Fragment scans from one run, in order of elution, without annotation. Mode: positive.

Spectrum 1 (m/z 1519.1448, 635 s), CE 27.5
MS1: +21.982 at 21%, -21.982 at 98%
125.0002; 34 | 146.9820; 56 | 184.0739; 999 | 185.0775; 21 | 198.0896; 26 | 599.4992; 26 | 760.5878; 40 | 782.5637; 21

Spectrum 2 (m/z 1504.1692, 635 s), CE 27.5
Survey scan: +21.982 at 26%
125.0002; 31 | 184.0739; 999 | 185.0775; 70

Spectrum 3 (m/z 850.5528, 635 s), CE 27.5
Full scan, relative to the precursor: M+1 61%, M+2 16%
86.0967; 275 | 91.9535; 85 | 146.9823; 999 | 184.0741; 305 | 185.0780; 56 | 219.8448; 30 | 577.5216; 244 | 599.5031; 629 | 723.4969; 280 | 782.5693; 209

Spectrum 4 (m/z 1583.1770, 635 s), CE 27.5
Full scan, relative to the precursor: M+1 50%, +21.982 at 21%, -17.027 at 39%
125.0003; 26 | 146.9822; 38 | 184.0739; 999 | 185.0775; 57 | 198.0904; 34 | 553.4300; 25 | 599.5099; 50 | 723.4956; 28 | 822.6035; 23 | 1163.9890; 25

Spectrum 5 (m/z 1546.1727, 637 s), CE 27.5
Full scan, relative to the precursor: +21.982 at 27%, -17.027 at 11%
125.0004; 26 | 146.9823; 30 | 184.0740; 999 | 760.5880; 27 | 786.6050; 28

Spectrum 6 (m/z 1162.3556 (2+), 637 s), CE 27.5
198.0897; 43 | 467.2539; 43 | 577.5204; 335 | 578.5251; 70 | 599.5030; 999 | 600.5067; 252 | 723.4958; 799 | 724.4996; 213 | 782.5692; 979 | 783.5728; 338

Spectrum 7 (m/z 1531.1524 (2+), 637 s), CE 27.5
504.3466; 222 | 577.5222; 200 | 599.5019; 766 | 600.5060; 287 | 723.4949; 637 | 724.4965; 321 | 760.5877; 525 | 761.5915; 205 | 782.5686; 999 | 783.5692; 477

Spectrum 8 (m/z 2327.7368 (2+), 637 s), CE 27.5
577.5225; 69 | 599.5032; 448 | 600.5090; 107 | 649.5211; 98 | 723.4950; 515 | 724.5017; 142 | 725.5070; 54 | 782.5703; 999 | 783.5711; 319 | 832.5871; 101

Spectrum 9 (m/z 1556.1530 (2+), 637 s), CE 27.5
577.5139; 201 | 599.5020; 741 | 600.5026; 224 | 625.5193; 152 | 723.4976; 709 | 724.5002; 292 | 749.5102; 184 | 782.5704; 999 | 783.5750; 359 | 808.5844; 279

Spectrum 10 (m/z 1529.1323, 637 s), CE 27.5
146.9824; 201 | 184.0739; 999 | 185.0768; 42 | 198.0902; 31 | 573.4837; 29 | 577.5203; 37 | 599.5024; 122 | 723.4926; 80 | 756.5488; 49 | 782.5632; 85

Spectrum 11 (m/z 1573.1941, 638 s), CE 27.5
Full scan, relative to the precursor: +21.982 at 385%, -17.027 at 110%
146.9822; 99 | 184.0738; 999 | 185.0780; 116 | 504.3499; 31 | 577.5201; 45 | 599.4998; 111 | 600.5071; 53 | 723.5031; 44 | 782.5803; 66 | 783.5652; 38

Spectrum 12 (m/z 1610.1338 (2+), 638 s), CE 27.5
577.5211; 141 | 599.5026; 471 | 600.5048; 56 | 723.4969; 564 | 724.5061; 79 | 782.5690; 999 | 782.7039; 75 | 783.5768; 119 | 1542.1689; 64 | 2853.9590; 55

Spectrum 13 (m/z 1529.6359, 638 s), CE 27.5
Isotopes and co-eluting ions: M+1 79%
146.9822; 294 | 184.0739; 999 | 185.0780; 52 | 573.4886; 51 | 577.5159; 70 | 599.5047; 194 | 697.4804; 50 | 723.4957; 100 | 756.5522; 51 | 782.5717; 128

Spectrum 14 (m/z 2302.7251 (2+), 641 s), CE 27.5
577.5213; 124 | 599.5031; 450 | 600.5057; 93 | 723.4959; 477 | 724.5013; 97 | 774.6017; 32 | 782.5698; 999 | 783.5729; 233 | 1542.1487; 105 | 1543.1561; 47

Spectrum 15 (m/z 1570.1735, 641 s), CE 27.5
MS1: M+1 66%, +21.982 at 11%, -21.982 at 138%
146.9823; 151 | 184.0740; 999 | 599.5022; 56 | 600.5064; 75 | 625.5183; 55 | 626.5220; 56 | 750.5136; 34 | 783.5709; 35 | 809.5935; 36 | 810.6047; 36

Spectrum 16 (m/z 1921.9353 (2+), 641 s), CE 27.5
577.5212; 163 | 599.5027; 543 | 600.5058; 141 | 723.4960; 540 | 724.4992; 161 | 782.5697; 999 | 783.5726; 320 | 784.5707; 37 | 1542.1501; 63 | 1543.1569; 48

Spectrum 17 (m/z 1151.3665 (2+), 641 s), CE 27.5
184.0738; 999 | 507.6285; 214 | 507.7001; 141 | 599.5042; 338 | 723.4984; 230 | 782.5694; 309 | 783.5683; 154 | 813.6479; 152 | 1609.4388; 150 | 1943.2356; 147

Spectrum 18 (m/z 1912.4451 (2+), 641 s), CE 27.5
577.5219; 190 | 599.5034; 538 | 600.5054; 206 | 723.4979; 503 | 724.5010; 184 | 760.5892; 422 | 761.5868; 200 | 782.5682; 999 | 783.5729; 453 | 1521.1592; 106

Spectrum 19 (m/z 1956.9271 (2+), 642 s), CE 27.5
577.5211; 160 | 578.5283; 51 | 599.5036; 494 | 600.5082; 133 | 723.4949; 492 | 724.4998; 161 | 782.5704; 999 | 783.5747; 323 | 1542.1437; 95 | 1543.1472; 66

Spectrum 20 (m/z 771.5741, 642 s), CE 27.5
86.0967; 34 | 91.9538; 31 | 184.0740; 999 | 185.0775; 135

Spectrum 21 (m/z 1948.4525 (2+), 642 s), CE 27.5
577.5211; 227 | 599.5031; 639 | 600.5070; 200 | 649.5177; 163 | 723.4962; 659 | 724.4988; 219 | 749.5126; 181 | 782.5701; 999 | 783.5721; 399 | 808.5862; 255

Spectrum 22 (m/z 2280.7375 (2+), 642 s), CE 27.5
760.5862; 999 | 761.5931; 364 | 1520.1484; 217 | 1834.2935; 173 | 1879.3278; 193 | 1960.7323; 184 | 2270.9385; 203 | 2790.6599; 190 | 4023.1436; 208 | 4173.9697; 202

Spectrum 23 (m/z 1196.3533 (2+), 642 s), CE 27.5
504.3467; 93 | 577.5264; 261 | 599.5018; 834 | 600.5073; 285 | 723.4961; 695 | 724.5025; 222 | 782.5709; 999 | 783.5782; 366 | 1056.4701; 94 | 1524.5406; 92

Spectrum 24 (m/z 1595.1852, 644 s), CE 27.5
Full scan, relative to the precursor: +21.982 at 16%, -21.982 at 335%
146.9822; 221 | 184.0740; 999 | 198.0895; 62 | 599.4978; 65 | 600.5094; 83 | 625.5192; 130 | 649.5192; 147 | 650.5239; 153 | 651.5254; 74 | 808.5834; 57

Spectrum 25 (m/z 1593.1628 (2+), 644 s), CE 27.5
599.5033; 599 | 649.5190; 999 | 650.5227; 621 | 723.4960; 535 | 773.5119; 561 | 774.5131; 412 | 782.5696; 804 | 783.5731; 433 | 832.5856; 679 | 833.5894; 581

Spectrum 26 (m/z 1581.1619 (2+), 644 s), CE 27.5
599.5046; 566 | 625.5153; 339 | 649.5175; 685 | 723.4948; 591 | 749.5176; 337 | 773.5157; 397 | 782.5692; 999 | 783.5744; 367 | 808.5881; 313 | 832.5860; 505

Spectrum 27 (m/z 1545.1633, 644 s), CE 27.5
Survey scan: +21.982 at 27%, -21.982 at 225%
124.9998; 25 | 146.9818; 37 | 184.0740; 999 | 185.0769; 49 | 198.0901; 24 | 600.5134; 23

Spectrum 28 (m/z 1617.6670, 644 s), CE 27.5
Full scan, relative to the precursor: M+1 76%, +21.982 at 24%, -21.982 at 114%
146.9822; 371 | 184.0739; 140 | 599.5045; 190 | 625.5182; 102 | 649.5198; 999 | 650.5226; 172 | 723.5007; 98 | 773.5126; 364 | 782.5786; 95 | 832.5851; 261

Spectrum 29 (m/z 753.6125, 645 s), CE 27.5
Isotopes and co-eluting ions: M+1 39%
86.0967; 45 | 91.9492; 42 | 184.0741; 999

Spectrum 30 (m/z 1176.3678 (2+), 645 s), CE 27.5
184.0737; 999 | 242.2059; 261 | 434.7129; 301 | 599.5081; 461 | 600.5119; 368 | 625.5187; 424 | 626.5139; 387 | 723.4944; 507 | 768.1876; 318 | 782.5740; 578

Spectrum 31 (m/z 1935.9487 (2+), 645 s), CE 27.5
367.2211; 576 | 756.0619; 969 | 773.5153; 999 | 1055.3143; 748 | 3139.3499; 872 | 3189.7642; 976 | 3250.5581; 885 | 3279.5354; 966

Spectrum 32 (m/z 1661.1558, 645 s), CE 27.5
119.6715; 173 | 176.5777; 260 | 184.0740; 999 | 274.9995; 301 | 287.1389; 391 | 294.1538; 296 | 492.7169; 407 | 650.5265; 439 | 664.8048; 361

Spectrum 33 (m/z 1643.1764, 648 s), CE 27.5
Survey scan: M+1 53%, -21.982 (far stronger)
146.9823; 241 | 198.0898; 56 | 341.3065; 58 | 627.5385; 85 | 649.5189; 999 | 650.5220; 527 | 773.5119; 331 | 774.5155; 192 | 832.5852; 217 | 833.5873; 149

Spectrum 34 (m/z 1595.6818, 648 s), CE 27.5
124.9997; 26 | 184.0739; 999 | 786.6059; 22 | 810.6022; 28

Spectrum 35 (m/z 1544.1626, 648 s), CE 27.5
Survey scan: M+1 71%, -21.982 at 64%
125.0001; 27 | 184.0740; 999 | 600.5764; 20 | 669.0098; 21 | 977.2422; 21

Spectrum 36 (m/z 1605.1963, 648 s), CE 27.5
124.9999; 34 | 184.0740; 999 | 185.0779; 69 | 649.5234; 31

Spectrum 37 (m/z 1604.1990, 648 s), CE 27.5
124.9997; 29 | 184.0740; 999

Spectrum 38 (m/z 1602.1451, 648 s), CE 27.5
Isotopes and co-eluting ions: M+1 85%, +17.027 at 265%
125.0002; 30 | 184.0740; 999 | 185.0771; 39 | 186.0788; 24 | 310.1238; 22 | 382.0618; 23 | 714.1565; 24 | 773.2628; 27 | 810.6089; 39

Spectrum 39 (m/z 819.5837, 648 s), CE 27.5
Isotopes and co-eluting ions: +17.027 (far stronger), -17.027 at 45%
91.9507; 999 | 146.0528; 87 | 151.8616; 79 | 184.0742; 602 | 185.0775; 92 | 539.6216; 88

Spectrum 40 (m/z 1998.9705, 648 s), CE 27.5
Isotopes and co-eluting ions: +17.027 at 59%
146.9819; 300 | 184.0740; 999 | 537.4918; 92 | 599.5047; 130 | 649.5192; 536 | 650.5242; 296 | 773.5158; 256 | 774.5237; 102 | 808.5627; 124 | 832.5817; 153

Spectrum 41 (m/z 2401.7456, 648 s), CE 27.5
184.0742; 999 | 193.3700; 95 | 236.5143; 120 | 397.6353; 130 | 457.1176; 141 | 649.5244; 540 | 773.5131; 281 | 846.2277; 171

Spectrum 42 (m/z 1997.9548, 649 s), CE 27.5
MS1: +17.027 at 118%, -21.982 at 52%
146.9819; 304 | 184.0738; 646 | 233.4373; 163 | 471.3120; 162 | 548.0167; 198 | 649.5135; 999 | 650.5234; 271 | 773.5148; 362 | 832.5928; 491 | 833.5840; 257

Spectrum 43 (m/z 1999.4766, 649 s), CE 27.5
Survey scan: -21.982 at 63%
146.9819; 115 | 184.0739; 999 | 577.5229; 59 | 625.5245; 56 | 649.5212; 303 | 650.5232; 121 | 773.5119; 96 | 774.5097; 60 | 810.6039; 72 | 832.5765; 84

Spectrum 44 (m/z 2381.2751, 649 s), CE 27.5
184.0740; 999 | 185.0777; 34 | 567.8820; 21 | 682.2194; 22 | 751.8652; 22 | 760.5937; 34 | 810.6124; 58 | 914.2455; 27 | 1270.2921; 28 | 2368.8320; 30

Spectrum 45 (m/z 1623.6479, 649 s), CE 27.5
125.0002; 36 | 184.0739; 999 | 185.0774; 162 | 186.0783; 51 | 811.6051; 21 | 812.6091; 20

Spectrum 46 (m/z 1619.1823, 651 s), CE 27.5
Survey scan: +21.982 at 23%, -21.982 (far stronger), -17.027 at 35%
125.0003; 33 | 146.9820; 41 | 184.0739; 999 | 198.0898; 25 | 625.5216; 25 | 649.5178; 77 | 650.5189; 29 | 773.5012; 25 | 810.6040; 32 | 832.5973; 21

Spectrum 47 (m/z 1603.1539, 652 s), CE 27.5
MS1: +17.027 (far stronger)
124.9994; 44 | 184.0739; 999 | 185.0777; 69 | 231.9970; 26 | 296.8078; 35 | 359.9663; 36 | 382.8109; 36 | 388.9668; 32 | 810.5997; 35 | 1534.5865; 41

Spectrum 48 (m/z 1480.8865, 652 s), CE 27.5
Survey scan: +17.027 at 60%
186.0767; 526 | 190.9302; 190 | 204.0874; 999 | 220.9082; 169 | 262.2536; 254 | 264.2692; 522 | 541.3754; 169 | 605.1341; 182 | 633.3866; 209 | 1443.4617; 204

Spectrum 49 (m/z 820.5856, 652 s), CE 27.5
86.0966; 38 | 184.0739; 999

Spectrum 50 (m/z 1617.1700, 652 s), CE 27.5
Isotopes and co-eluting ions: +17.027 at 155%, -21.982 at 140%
146.9815; 389 | 166.7892; 142 | 184.0738; 721 | 260.7089; 179 | 274.7062; 194 | 325.8251; 200 | 354.5156; 176 | 635.5984; 231 | 649.5152; 999 | 773.5140; 276

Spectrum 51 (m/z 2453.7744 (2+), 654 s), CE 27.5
627.5368; 77 | 649.5188; 999 | 650.5218; 368 | 773.5116; 651 | 774.5149; 288 | 832.5854; 983 | 833.5884; 449 | 834.5915; 72 | 1642.1938; 66 | 1643.1809; 81

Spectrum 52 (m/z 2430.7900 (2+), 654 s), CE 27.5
649.5180; 340 | 650.5228; 196 | 773.5096; 231 | 774.5170; 125 | 810.6036; 999 | 811.6063; 276 | 832.5869; 391 | 833.5884; 290 | 1620.2025; 179 | 1621.2065; 136

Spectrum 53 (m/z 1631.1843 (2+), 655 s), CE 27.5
526.3330; 103 | 627.5363; 98 | 649.5191; 999 | 650.5235; 258 | 773.5121; 577 | 774.5142; 153 | 810.6046; 330 | 811.6041; 89 | 832.5850; 710 | 833.5889; 231

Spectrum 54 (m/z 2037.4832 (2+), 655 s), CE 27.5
649.5187; 999 | 650.5222; 471 | 651.5237; 80 | 773.5117; 678 | 774.5143; 321 | 810.6032; 344 | 811.6047; 154 | 832.5854; 944 | 833.5886; 524 | 834.5916; 113

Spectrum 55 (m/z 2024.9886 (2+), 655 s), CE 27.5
649.5195; 153 | 650.5219; 122 | 773.5117; 121 | 774.5153; 74 | 810.6031; 999 | 811.6063; 367 | 832.5870; 191 | 833.5876; 139 | 1620.2010; 195 | 1621.1946; 121

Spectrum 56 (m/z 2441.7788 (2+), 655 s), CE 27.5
649.5191; 817 | 650.5219; 274 | 749.5123; 71 | 773.5115; 577 | 774.5139; 228 | 808.5833; 120 | 810.6010; 166 | 832.5859; 999 | 833.5886; 365 | 1642.1851; 103

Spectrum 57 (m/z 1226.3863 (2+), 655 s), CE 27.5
184.0740; 999 | 526.3323; 40 | 627.5372; 73 | 649.5188; 540 | 650.5219; 177 | 773.5110; 279 | 774.5165; 80 | 810.6055; 108 | 832.5852; 210 | 833.5945; 101

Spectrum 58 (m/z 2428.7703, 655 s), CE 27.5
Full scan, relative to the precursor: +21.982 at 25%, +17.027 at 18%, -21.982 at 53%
184.0740; 320 | 198.0897; 114 | 599.5040; 73 | 649.5192; 999 | 650.5214; 403 | 773.5117; 439 | 774.5156; 172 | 782.5746; 76 | 832.5855; 495 | 833.5895; 218

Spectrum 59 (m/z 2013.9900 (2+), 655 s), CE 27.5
649.5168; 315 | 650.5231; 288 | 651.5248; 131 | 773.5107; 258 | 774.5204; 187 | 786.6040; 149 | 810.6051; 999 | 811.6095; 402 | 832.5866; 315 | 833.5944; 264

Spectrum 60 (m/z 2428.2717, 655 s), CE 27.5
184.0740; 317 | 198.0897; 101 | 599.5002; 95 | 627.5320; 87 | 649.5190; 999 | 650.5219; 314 | 773.5118; 440 | 774.5164; 153 | 832.5865; 426 | 833.5844; 156

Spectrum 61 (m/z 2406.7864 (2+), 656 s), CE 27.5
650.5250; 145 | 810.6044; 999 | 811.6063; 359 | 812.6138; 199 | 832.5913; 260 | 929.6220; 147 | 1270.6853; 151 | 1621.1886; 267 | 1677.6110; 175 | 1893.0858; 185

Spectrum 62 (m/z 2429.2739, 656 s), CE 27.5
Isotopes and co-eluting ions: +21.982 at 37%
184.0740; 346 | 198.0896; 147 | 599.5034; 84 | 649.5190; 999 | 650.5225; 476 | 651.5228; 111 | 773.5112; 410 | 774.5157; 209 | 832.5847; 405 | 833.5899; 241

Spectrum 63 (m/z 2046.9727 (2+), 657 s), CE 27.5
341.3066; 31 | 627.5364; 68 | 649.5189; 999 | 650.5226; 264 | 773.5121; 661 | 774.5146; 168 | 824.6206; 32 | 832.5854; 899 | 833.5892; 247 | 1642.1832; 47

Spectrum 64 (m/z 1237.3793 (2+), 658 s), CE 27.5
198.0894; 23 | 341.3063; 37 | 489.2376; 31 | 627.5362; 71 | 649.5189; 999 | 650.5222; 277 | 773.5114; 473 | 774.5143; 141 | 832.5853; 464 | 833.5888; 158

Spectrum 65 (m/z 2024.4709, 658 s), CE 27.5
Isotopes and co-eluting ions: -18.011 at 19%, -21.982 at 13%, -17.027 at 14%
146.9822; 338 | 184.0739; 711 | 198.0896; 127 | 649.5190; 999 | 650.5241; 570 | 651.5280; 158 | 773.5096; 427 | 774.5197; 222 | 832.5853; 358 | 833.5908; 242

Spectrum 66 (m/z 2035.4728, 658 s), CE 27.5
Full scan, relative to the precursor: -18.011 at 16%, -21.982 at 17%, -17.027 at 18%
146.9822; 211 | 184.0740; 405 | 198.0898; 104 | 625.5193; 125 | 649.5184; 999 | 650.5216; 174 | 773.5127; 399 | 774.5200; 106 | 832.5847; 395 | 833.5922; 100

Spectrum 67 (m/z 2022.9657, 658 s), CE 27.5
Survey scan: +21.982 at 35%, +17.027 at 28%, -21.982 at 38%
146.9822; 230 | 184.0744; 88 | 198.0891; 99 | 599.5036; 151 | 649.5189; 999 | 650.5217; 270 | 773.5116; 403 | 774.5137; 116 | 832.5851; 325 | 833.5877; 126

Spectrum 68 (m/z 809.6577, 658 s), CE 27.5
86.0965; 49 | 184.0740; 999

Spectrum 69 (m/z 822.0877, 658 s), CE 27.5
86.0968; 53 | 184.0740; 999 | 185.0775; 117

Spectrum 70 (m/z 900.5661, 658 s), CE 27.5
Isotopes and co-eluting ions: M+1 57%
86.0966; 286 | 91.9495; 223 | 91.9557; 50 | 146.9822; 470 | 341.3064; 46 | 489.2418; 31 | 627.5358; 68 | 649.5193; 999 | 773.5110; 327 | 832.5825; 162

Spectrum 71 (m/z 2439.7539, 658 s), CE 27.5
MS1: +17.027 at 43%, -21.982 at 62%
184.0739; 999 | 627.5334; 100 | 649.5170; 666 | 650.5271; 184 | 666.1567; 88 | 773.5170; 207 | 774.5197; 130 | 832.5866; 308 | 833.5867; 126 | 861.5007; 93

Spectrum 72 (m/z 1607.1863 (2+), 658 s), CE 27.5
649.5200; 999 | 650.5258; 435 | 773.5151; 475 | 774.5189; 176 | 782.5677; 234 | 832.5880; 713 | 833.5890; 385 | 2262.4160; 189 | 2553.7568; 188 | 2855.6533; 170

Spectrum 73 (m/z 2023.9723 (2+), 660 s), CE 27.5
625.5193; 200 | 649.5185; 999 | 650.5220; 445 | 749.5060; 197 | 773.5117; 604 | 774.5140; 249 | 808.5841; 254 | 832.5856; 879 | 833.5905; 375 | 834.5911; 97

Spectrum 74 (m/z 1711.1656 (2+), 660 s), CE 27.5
627.5359; 99 | 649.5190; 999 | 649.6227; 75 | 650.5210; 462 | 773.5110; 697 | 774.5125; 292 | 832.5861; 997 | 833.5893; 616 | 1643.1908; 67 | 2882.4387; 90

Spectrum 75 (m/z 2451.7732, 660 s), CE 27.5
184.0741; 164 | 198.0897; 107 | 625.5215; 112 | 649.5195; 999 | 650.5278; 188 | 773.5149; 514 | 774.5127; 110 | 808.5886; 106 | 832.5829; 514 | 833.5868; 85

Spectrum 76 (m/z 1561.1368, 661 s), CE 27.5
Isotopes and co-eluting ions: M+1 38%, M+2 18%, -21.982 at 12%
125.0001; 30 | 184.0739; 999 | 185.0772; 34 | 443.9846; 27 | 453.6726; 25 | 495.7070; 28 | 594.0522; 26 | 649.5242; 38 | 673.2620; 26 | 832.5966; 30

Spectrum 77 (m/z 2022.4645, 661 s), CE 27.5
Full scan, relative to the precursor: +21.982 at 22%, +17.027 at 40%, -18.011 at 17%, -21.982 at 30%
146.9816; 286 | 184.0738; 260 | 625.5243; 127 | 649.5180; 999 | 650.5231; 243 | 773.5140; 414 | 832.5833; 440 | 833.5947; 114 | 876.3927; 86 | 997.1890; 92

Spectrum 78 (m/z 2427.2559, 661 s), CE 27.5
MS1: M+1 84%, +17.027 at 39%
184.0737; 531 | 198.0897; 211 | 330.4742; 149 | 378.4293; 149 | 625.5204; 263 | 649.5186; 999 | 650.5251; 330 | 749.5071; 257 | 773.5146; 460 | 832.5916; 625

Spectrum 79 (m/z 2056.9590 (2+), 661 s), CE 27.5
625.5190; 300 | 649.5200; 999 | 650.5209; 350 | 749.5120; 263 | 773.5102; 616 | 774.5201; 298 | 808.5883; 326 | 809.5900; 213 | 832.5869; 852 | 833.5875; 360

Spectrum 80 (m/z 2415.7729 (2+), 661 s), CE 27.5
625.5198; 529 | 649.5195; 999 | 749.5124; 341 | 773.5150; 699 | 774.5134; 223 | 808.5914; 766 | 809.5868; 329 | 832.5804; 917 | 833.5874; 316 | 834.5905; 208

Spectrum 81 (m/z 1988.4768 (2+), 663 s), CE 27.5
603.5355; 150 | 604.5414; 61 | 625.5186; 720 | 626.5223; 252 | 749.5119; 639 | 750.5151; 254 | 786.6043; 73 | 808.5848; 999 | 809.5885; 420 | 810.5932; 74

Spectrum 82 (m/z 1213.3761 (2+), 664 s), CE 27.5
507.6333; 252 | 603.5366; 365 | 625.5162; 999 | 649.5176; 601 | 749.5105; 927 | 773.5124; 468 | 808.5850; 820 | 832.5927; 430 | 835.4391; 193 | 1597.2407; 181

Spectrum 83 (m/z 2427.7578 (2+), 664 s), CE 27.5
529.6715; 267 | 625.5211; 689 | 749.5124; 843 | 758.2865; 255 | 773.8975; 263 | 808.5878; 999 | 809.5881; 433 | 832.5958; 320 | 985.6591; 304 | 1256.9039; 324

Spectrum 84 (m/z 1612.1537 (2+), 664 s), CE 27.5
385.8053; 260 | 502.3317; 999 | 506.3643; 339 | 565.8581; 279 | 699.4353; 339 | 766.4899; 334 | 840.5450; 313 | 943.7097; 299 | 965.7836; 349 | 1612.1755; 404

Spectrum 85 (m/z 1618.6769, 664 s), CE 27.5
146.9822; 476 | 184.0737; 109 | 603.5363; 162 | 625.5174; 773 | 627.5398; 115 | 649.5191; 999 | 749.5123; 386 | 773.5103; 481 | 808.5963; 278 | 832.5840; 279

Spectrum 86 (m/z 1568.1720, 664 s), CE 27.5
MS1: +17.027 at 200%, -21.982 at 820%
146.9818; 84 | 184.0739; 999 | 325.4679; 51 | 459.5881; 54 | 625.5211; 103 | 701.7678; 62 | 743.3596; 66 | 955.5475; 63 | 1375.7482; 70 | 1491.6699; 62

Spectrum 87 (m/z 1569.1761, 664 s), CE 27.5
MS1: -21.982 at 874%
146.9820; 68 | 184.0740; 999 | 185.0782; 55 | 209.3332; 39 | 272.4554; 59 | 369.5820; 55 | 625.5175; 61 | 763.3901; 69

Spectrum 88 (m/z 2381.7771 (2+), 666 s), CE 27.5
603.5362; 125 | 625.5189; 607 | 626.5225; 242 | 749.5118; 571 | 750.5150; 231 | 808.5851; 999 | 809.5883; 445 | 810.5922; 91 | 1594.1790; 84 | 1595.1846; 86

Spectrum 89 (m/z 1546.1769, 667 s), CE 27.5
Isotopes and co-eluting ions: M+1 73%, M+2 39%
124.9999; 25 | 184.0740; 999 | 760.5950; 30 | 786.6121; 23

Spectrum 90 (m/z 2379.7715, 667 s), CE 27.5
184.0740; 999 | 198.0899; 276 | 502.3298; 170 | 506.3612; 184 | 603.5363; 264 | 625.5184; 966 | 626.5206; 136 | 749.5120; 630 | 808.5858; 812 | 809.5870; 109

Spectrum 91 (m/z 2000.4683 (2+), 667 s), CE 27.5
603.5378; 174 | 625.5182; 729 | 626.5219; 260 | 649.5220; 223 | 749.5105; 541 | 750.5117; 177 | 773.5172; 122 | 808.5844; 999 | 809.5850; 369 | 832.5894; 240

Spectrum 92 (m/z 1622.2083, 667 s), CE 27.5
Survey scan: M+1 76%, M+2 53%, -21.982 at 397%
125.0000; 24 | 146.9815; 26 | 184.0739; 999 | 185.0770; 39 | 198.0894; 35 | 502.3333; 44 | 603.5389; 63 | 618.6650; 24 | 786.6139; 26 | 810.6074; 24

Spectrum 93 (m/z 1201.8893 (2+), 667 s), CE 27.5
198.0898; 45 | 465.2405; 57 | 603.5351; 236 | 604.5403; 85 | 625.5187; 999 | 626.5234; 224 | 749.5118; 594 | 750.5140; 174 | 808.5851; 725 | 809.5876; 220

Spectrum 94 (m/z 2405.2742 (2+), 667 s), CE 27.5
625.5182; 665 | 649.5257; 316 | 651.5323; 121 | 749.5145; 549 | 773.5179; 218 | 808.5853; 999 | 809.5905; 297 | 832.5900; 344 | 2172.5144; 150 | 4437.3286; 205

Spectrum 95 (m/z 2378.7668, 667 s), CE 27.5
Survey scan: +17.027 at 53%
184.0739; 999 | 198.0893; 245 | 502.3297; 324 | 506.3614; 241 | 603.5362; 193 | 625.5221; 129 | 749.5147; 160 | 808.5861; 190 | 1198.8743; 142 | 1199.3870; 162

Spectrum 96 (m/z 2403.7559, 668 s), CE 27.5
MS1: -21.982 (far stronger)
184.0741; 999 | 212.1891; 302 | 273.5581; 348 | 456.4987; 453 | 625.5248; 690 | 636.9690; 435 | 649.5157; 545 | 658.3788; 496 | 808.5782; 597 | 1470.9819; 564

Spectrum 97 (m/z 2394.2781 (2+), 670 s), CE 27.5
603.5406; 107 | 625.5181; 569 | 626.5229; 224 | 749.5118; 502 | 750.5157; 249 | 808.5850; 999 | 809.5879; 468 | 810.5951; 81 | 832.5844; 121 | 833.5963; 93

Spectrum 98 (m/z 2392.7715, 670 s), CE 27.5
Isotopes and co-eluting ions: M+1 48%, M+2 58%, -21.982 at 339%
184.0741; 291 | 198.0895; 141 | 603.5397; 214 | 625.5193; 999 | 626.5212; 207 | 649.5212; 236 | 749.5138; 574 | 750.5190; 133 | 808.5868; 675 | 809.5937; 143

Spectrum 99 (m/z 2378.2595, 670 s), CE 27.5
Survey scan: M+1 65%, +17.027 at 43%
184.0740; 999 | 198.0895; 380 | 502.3307; 485 | 506.3598; 288 | 603.5345; 200 | 625.5225; 175 | 808.5886; 177 | 824.5598; 215 | 1198.3772; 168 | 1198.8726; 243

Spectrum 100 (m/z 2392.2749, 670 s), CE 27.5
184.0738; 817 | 198.0893; 205 | 603.5366; 410 | 625.5172; 999 | 749.5149; 536 | 808.5839; 941 | 809.5904; 144 | 832.5956; 139 | 1079.5795; 135 | 1604.2357; 164

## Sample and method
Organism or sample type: Mus musculus
Acquired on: Thermo Q Exactive Orbitrap
Study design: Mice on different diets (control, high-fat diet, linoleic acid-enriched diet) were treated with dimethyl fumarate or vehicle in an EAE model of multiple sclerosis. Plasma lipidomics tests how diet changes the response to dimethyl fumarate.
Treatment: vehicle
Material: blood plasma
Medium: high-fat diet
Run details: chromatography: Reversed phase; Thermo Acclaim C30 (150 x 2.1mm,3um); sample source: Plasma
Title: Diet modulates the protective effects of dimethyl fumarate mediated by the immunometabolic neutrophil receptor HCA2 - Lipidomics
